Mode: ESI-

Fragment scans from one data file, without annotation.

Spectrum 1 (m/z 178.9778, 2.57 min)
m/e:
134.9881
Abundance:
100

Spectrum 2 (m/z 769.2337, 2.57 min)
m/e:
751.2237,769.2346
Abundance:
11,100

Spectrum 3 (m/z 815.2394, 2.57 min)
m/e:
769.2322
Abundance:
100

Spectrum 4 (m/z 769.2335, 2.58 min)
m/e:
127.9317,129.9235
Abundance:
100,65

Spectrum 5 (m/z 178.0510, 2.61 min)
m/e:
134.0613,178.0511
Abundance:
100,21

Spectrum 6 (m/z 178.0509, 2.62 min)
m/e:
134.0612,178.0510
Abundance:
100,23

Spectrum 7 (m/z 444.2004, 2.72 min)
m/e:
159.1029,384.1797
Abundance:
55,100

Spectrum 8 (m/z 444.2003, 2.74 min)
m/e:
159.1027,384.1797,444.2016
Abundance:
57,100,20

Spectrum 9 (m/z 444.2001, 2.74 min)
m/e:
159.1028,384.1795
Abundance:
93,100

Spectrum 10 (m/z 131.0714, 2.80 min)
m/e:
85.0658,131.0714
Abundance:
100,77

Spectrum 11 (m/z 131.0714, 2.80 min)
m/e:
85.0658,131.0714
Abundance:
100,66

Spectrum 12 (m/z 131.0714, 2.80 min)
m/e:
85.0658,131.0714
Abundance:
100,67

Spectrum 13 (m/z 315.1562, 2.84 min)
m/e:
315.1563
Abundance:
100

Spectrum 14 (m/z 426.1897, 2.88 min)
m/e:
426.1898
Abundance:
100

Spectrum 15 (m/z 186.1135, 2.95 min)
m/e:
125.0972,186.1136
Abundance:
75,100

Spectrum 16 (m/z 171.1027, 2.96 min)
m/e:
126.8811,171.1028
Abundance:
16,100

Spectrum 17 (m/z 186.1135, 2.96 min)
m/e:
125.0972,186.1134
Abundance:
86,100

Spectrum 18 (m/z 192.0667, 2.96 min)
m/e:
147.0454,192.0669
Abundance:
36,100

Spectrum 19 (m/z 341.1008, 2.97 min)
m/e:
341.1008
Abundance:
100

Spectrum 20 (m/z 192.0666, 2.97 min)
m/e:
147.0452,192.0667
Abundance:
39,100

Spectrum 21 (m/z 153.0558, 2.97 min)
m/e:
153.0558
Abundance:
100

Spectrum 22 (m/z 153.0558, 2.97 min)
m/e:
109.0660,153.0559
Abundance:
100,14

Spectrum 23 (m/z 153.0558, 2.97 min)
m/e:
109.0661
Abundance:
100

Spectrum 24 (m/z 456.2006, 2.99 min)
m/e:
456.2006
Abundance:
100

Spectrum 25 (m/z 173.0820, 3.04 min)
m/e:
111.0817,173.0823
Abundance:
100,68

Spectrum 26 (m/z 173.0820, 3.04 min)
m/e:
111.0816,173.0820
Abundance:
100,77

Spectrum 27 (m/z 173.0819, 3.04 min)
m/e:
111.0816,173.0821
Abundance:
100,61

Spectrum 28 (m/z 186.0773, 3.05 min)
m/e:
186.0773
Abundance:
100

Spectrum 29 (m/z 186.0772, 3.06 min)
m/e:
140.0354,186.0771
Abundance:
90,100

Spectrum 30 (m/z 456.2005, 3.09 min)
m/e:
456.2006
Abundance:
100

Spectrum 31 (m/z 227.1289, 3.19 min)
m/e:
83.0502,227.1286
Abundance:
93,100

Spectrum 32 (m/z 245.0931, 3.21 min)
m/e:
245.0930
Abundance:
100

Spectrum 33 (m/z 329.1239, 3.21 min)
m/e:
329.1241
Abundance:
100

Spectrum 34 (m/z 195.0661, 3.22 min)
m/e:
151.0765,195.0663
Abundance:
100,83

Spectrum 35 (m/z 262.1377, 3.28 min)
m/e:
188.1012,262.1381
Abundance:
100,95

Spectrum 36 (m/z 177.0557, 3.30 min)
m/e:
133.0660,177.0559
Abundance:
100,42

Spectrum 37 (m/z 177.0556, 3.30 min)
m/e:
177.0557
Abundance:
100

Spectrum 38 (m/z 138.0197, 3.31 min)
m/e:
108.0218,138.0197
Abundance:
31,100

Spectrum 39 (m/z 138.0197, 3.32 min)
m/e:
137.0245,138.0197
Abundance:
2,100

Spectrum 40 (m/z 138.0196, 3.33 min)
m/e:
108.0217,138.0198
Abundance:
70,100
